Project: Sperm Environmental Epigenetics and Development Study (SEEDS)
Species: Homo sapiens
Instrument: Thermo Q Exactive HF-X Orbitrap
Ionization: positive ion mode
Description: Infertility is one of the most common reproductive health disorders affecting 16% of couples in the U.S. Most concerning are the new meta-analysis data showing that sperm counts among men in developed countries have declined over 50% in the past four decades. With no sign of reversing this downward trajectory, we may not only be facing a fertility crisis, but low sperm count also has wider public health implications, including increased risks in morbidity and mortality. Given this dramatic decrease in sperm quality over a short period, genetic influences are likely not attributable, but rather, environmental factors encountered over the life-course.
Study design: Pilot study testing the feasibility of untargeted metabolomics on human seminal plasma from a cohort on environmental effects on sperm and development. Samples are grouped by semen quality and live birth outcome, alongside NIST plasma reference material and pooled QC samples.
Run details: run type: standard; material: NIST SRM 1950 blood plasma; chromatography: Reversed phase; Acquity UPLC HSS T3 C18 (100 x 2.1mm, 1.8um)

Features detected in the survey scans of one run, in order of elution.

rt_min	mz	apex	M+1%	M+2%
8.66	166.981	1.8e5	-	-
8.69	143.034	6.1e5	-	-
8.69	267.120	2.6e5	-	-
8.69	180.980	2.3e5	-	-
8.69	137.060	2.3e5	-	-
8.69	206.991	2.1e5	-	-
8.71	229.141	4.7e6	9	-
8.71	181.120	5.6e5	-	-
8.71	175.988	5.6e5	-	-
8.71	295.151	2.7e5	-	-
8.71	137.993	1.9e5	-	-
8.71	158.087	1.9e5	-	-
8.74	161.981	1.9e6	-	-
8.74	116.984	1.3e6	-	-
8.74	251.089	9.3e5	-	-
8.74	233.115	3.9e5	-	-
8.74	160.982	2.8e5	-	-
8.74	163.973	2.4e5	-	-
8.74	173.025	2.4e5	-	-
8.74	157.122	2.3e5	-	-
8.74	255.970	2.1e5	-	-
8.74	293.136	2.1e5	-	-
8.74	166.062	1.9e5	-	-
8.74	168.031	1.8e5	-	-
8.74	158.953	1.7e5	-	-
8.74	196.008	1.6e5	-	-
8.76	168.980	9.3e6	-	-
8.76	163.133	3.7e6	-	-
8.76	199.094	3.2e6	-	-
8.76	125.096	8.1e5	-	-
8.76	177.993	3.8e5	-	-
8.76	308.936	2.4e5	-	-
8.76	174.000	2.2e5	-	-
8.76	201.073	1.9e5	-	-
8.76	253.141	1.8e5	-	-
8.76	113.096	1.6e5	-	-
8.79	181.050	5.1e5	-	-
8.79	119.086	2.3e5	-	-
8.84	161.096	1.7e6	-	-
8.84	201.089	1.4e6	-	-
